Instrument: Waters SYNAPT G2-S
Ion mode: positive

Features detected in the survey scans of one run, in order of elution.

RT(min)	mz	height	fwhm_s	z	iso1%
8.73	153.139	2.2e2	13	-	-
8.77	169.964	4.4e2	28	-	-
8.77	1128.233	3.5e2	26	-	-
8.77	259.275	3.0e2	19	-	-
8.80	343.282	4.6e2	19	-	-
8.80	349.170	4.3e2	32	-	-
8.80	335.325	3.8e2	55	-	-
8.80	364.304	3.2e2	28	-	-
8.80	437.213	3.0e2	49	-	-
8.83	768.199	4.4e2	85	-	-
8.83	103.957	2.8e2	11	-	-
8.86	98.099	4.2e2	40	-	-
8.86	324.126	3.8e2	11	-	-
8.86	663.413	3.3e2	28	-	-
8.86	282.040	3.3e2	24	-	-
8.86	272.253	3.1e2	24	-	-
8.86	332.393	2.9e2	30	-	-
8.86	763.168	2.9e2	18	-	-
8.86	289.206	2.9e2	24	-	-
8.86	89.062	2.2e2	17	-	-
8.86	279.148	1.9e2	17	-	-
8.92	366.393	3.2e2	60	-	-
8.95	270.094	4.0e2	17	-	-
8.95	457.239	3.7e2	15	-	-
8.95	266.127	3.6e2	13	-	-
8.95	837.175	3.2e2	26	-	-
8.95	127.074	3.0e2	43	-	-
8.99	332.293	3.3e2	19	-	-
8.99	415.236	3.1e2	30	-	-
8.99	158.092	2.4e2	13	-	-
8.99	169.131	2.4e2	17	-	-
9.02	341.004	4.5e2	70	-	-
9.02	543.152	3.7e2	8	-	-
9.02	308.996	3.3e2	15	-	-
9.02	210.989	3.3e2	44	-	-
9.02	243.280	2.3e2	17	-	-
9.05	621.283	4.5e2	26	-	-
9.05	685.336	3.1e2	10	-	-
9.05	58.069	2.8e2	13	-	-
9.08	252.153	4.2e2	42	-	-
9.08	731.085	3.5e2	36	-	-
9.08	413.251	3.2e2	21	-	-
9.08	984.196	3.1e2	17	-	-
9.14	132.078	3.8e2	104	-	-
9.14	596.166	3.4e2	26	-	-
9.14	341.193	3.2e2	38	-	-
9.14	251.133	3.1e2	57	-	-
9.14	210.180	2.9e2	36	-	-
9.14	154.086	2.8e2	19	-	-
9.14	415.016	2.7e2	42	-	-
9.14	250.172	2.1e2	22	-	-
9.17	210.120	2.9e2	11	-	-
9.17	251.166	2.9e2	22	-	-
9.17	376.340	2.8e2	13	-	-
9.21	231.246	3.7e2	21	-	-
9.24	149.023	4.7e2	106	-	-
9.24	270.094	4.6e2	9	-	-
9.24	284.154	3.9e2	17	-	-
9.24	265.146	3.6e2	13	-	-
9.24	696.397	3.2e2	19	-	-
9.24	300.278	3.2e2	22	-	-
9.24	124.089	2.8e2	32	-	-
9.24	225.155	2.4e2	22	-	-
9.27	238.101	4.5e2	20	-	-
9.27	604.316	3.2e2	46	-	-
9.33	399.232	3.9e2	57	-	-
9.33	281.139	3.9e2	19	-	-
9.33	224.086	3.2e2	13	-	-
9.33	324.240	3.1e2	62	-	-
9.33	247.137	2.7e2	13	-	-
9.33	368.201	2.5e2	17	-	-
9.36	285.324	4.6e2	51	-	-
9.36	415.232	4.4e2	42	-	-
9.36	288.244	4.3e2	60	-	-
9.36	246.221	3.6e2	30	-	-
9.39	688.152	2.2e2	13	-	-
9.43	166.085	4.3e2	83	-	-
9.43	273.173	3.0e2	11	-	-
9.43	236.142	2.8e2	17	-	-
9.46	234.140	3.0e2	13	-	-
9.49	429.067	4.6e2	85	-	-
9.49	181.106	3.4e2	79	-	-
9.55	356.054	3.5e2	40	-	-
9.55	460.456	3.3e2	15	-	-
9.55	326.220	3.2e2	22	-	-
9.55	210.181	3.0e2	22	-	-
9.55	421.160	2.8e2	21	-	-
9.58	715.114	4.4e2	18	-	-
9.58	819.339	3.9e2	17	-	-
9.58	229.112	3.9e2	11	-	-
9.58	286.301	2.6e2	38	-	-
9.58	284.247	1.9e2	26	-	-
9.65	694.142	4.6e2	24	-	-
9.65	320.282	3.5e2	143	-	-
9.65	259.273	3.3e2	23	-	-
9.68	209.087	3.9e2	32	-	-
9.68	365.142	3.8e2	30	-	-
9.68	375.080	2.9e2	26	-	-
9.68	202.213	2.8e2	17	-	-
9.68	211.139	2.8e2	9	-	-
9.68	399.229	2.7e2	17	-	-
9.68	295.155	2.6e2	24	-	-
9.68	819.304	2.5e2	22	-	-
9.68	332.339	2.5e2	24	-	-
9.71	364.304	4.3e2	135	-	-
9.71	318.267	4.2e2	55	-	-
9.71	217.097	2.9e2	13	-	-
9.77	110.098	3.3e2	53	-	-
9.77	516.275	1.9e2	15	-	-
9.80	191.077	4.5e2	17	-	-
9.80	252.153	4.4e2	17	-	-
9.80	184.130	4.2e2	26	-	-
9.80	613.146	2.5e2	21	-	-
9.83	146.093	4.4e2	77	-	-
9.83	219.183	4.2e2	47	-	-
9.83	102.057	3.5e2	21	-	-
9.83	360.969	3.0e2	21	-	-
9.83	351.042	2.1e2	20	-	-
9.87	127.074	4.7e2	51	-	-
9.87	211.107	4.6e2	20	-	-
9.87	517.220	3.6e2	20	-	-
9.87	218.133	3.3e2	24	-	-
9.90	266.165	2.8e2	17	-	-
9.90	286.301	2.5e2	22	-	-
9.93	545.227	3.9e2	13	-	-
9.93	335.329	3.5e2	22	-	-
9.93	228.222	3.5e2	13	-	-
9.93	236.158	3.3e2	13	-	-
9.99	253.111	4.4e2	21	-	-
9.99	243.090	2.6e2	22	-	-
9.99	346.332	2.3e2	9	-	-
10.02	910.185	3.9e2	28	-	-
10.02	688.157	3.8e2	38	-	-
10.02	366.392	3.5e2	19	-	-
10.05	213.203	3.9e2	24	-	-
10.05	362.287	3.9e2	20	-	-
10.05	437.211	3.5e2	20	-	-
10.05	119.090	2.6e2	22	-	-
10.05	324.135	2.1e2	13	-	-
10.09	332.343	3.2e2	43	-	-
10.09	169.131	3.0e2	24	-	-
10.12	335.325	4.5e2	36	-	-
10.12	269.294	3.4e2	13	-	-
10.12	320.282	3.3e2	22	-	-
10.12	338.179	2.7e2	22	-	-
10.12	169.965	2.6e2	26	-	-
10.21	159.076	4.6e2	57	-	-
10.21	159.112	3.8e2	56	-	-
10.21	432.254	3.0e2	43	-	-
10.24	531.787	4.2e2	34	-	-
10.24	100.114	3.3e2	49	-	-
10.24	124.088	2.7e2	10	-	-
10.24	170.127	2.7e2	47	-	-
10.24	210.180	2.6e2	36	-	-
10.24	154.121	1.7e2	24	-	-
10.27	388.376	4.3e2	38	-	-
10.27	231.127	4.1e2	20	-	-
10.27	307.033	3.8e2	62	-	-
10.27	264.989	2.4e2	19	-	-
10.31	231.091	4.3e2	49	-	-
10.31	127.123	3.2e2	32	-	-
10.34	590.391	3.2e2	38	-	-
10.34	219.184	2.7e2	13	-	-
10.39	327.190	4.5e2	17	-	-
10.39	613.148	3.3e2	22	-	-
10.39	546.367	3.0e2	47	-	-
10.39	909.208	2.8e2	19	-	-
10.39	473.233	2.4e2	15	-	-
10.43	383.201	3.3e2	13	-	-
10.43	428.259	2.1e2	17	-	-
10.43	537.139	1.8e2	13	-	-
10.46	259.275	4.0e2	28	-	-
10.46	540.299	3.6e2	17	-	-
10.49	142.086	4.6e2	118	-	-
10.49	93.047	3.4e2	18	-	-
10.49	460.455	3.3e2	56	-	-
10.49	306.150	2.8e2	17	-	-
10.49	584.323	2.0e2	11	-	-
10.56	415.232	4.5e2	66	-	-
10.56	696.392	3.7e2	53	-	-
10.56	346.331	2.3e2	15	-	-
10.56	264.989	2.2e2	17	-	-
10.61	225.202	4.0e2	32	-	-
10.65	981.212	4.8e2	62	-	-
10.65	180.101	4.4e2	13	-	-
10.65	164.918	4.4e2	34	-	-
10.65	648.341	3.8e2	61	-	-
10.65	399.233	3.5e2	28	-	-
10.65	341.003	2.7e2	21	-	-
10.68	515.210	4.5e2	51	-	-
10.68	596.162	4.2e2	15	-	-
10.68	201.120	2.5e2	24	-	-
10.71	604.313	4.2e2	24	-	-
10.71	595.157	3.5e2	22	-	-
10.71	197.124	3.5e2	38	-	-
10.71	275.100	3.0e2	32	-	-
10.75	335.329	3.7e2	20	-	-
10.83	228.083	3.1e2	28	-	-
10.83	172.131	2.8e2	17	-	-
10.83	338.328	2.3e2	22	-	-
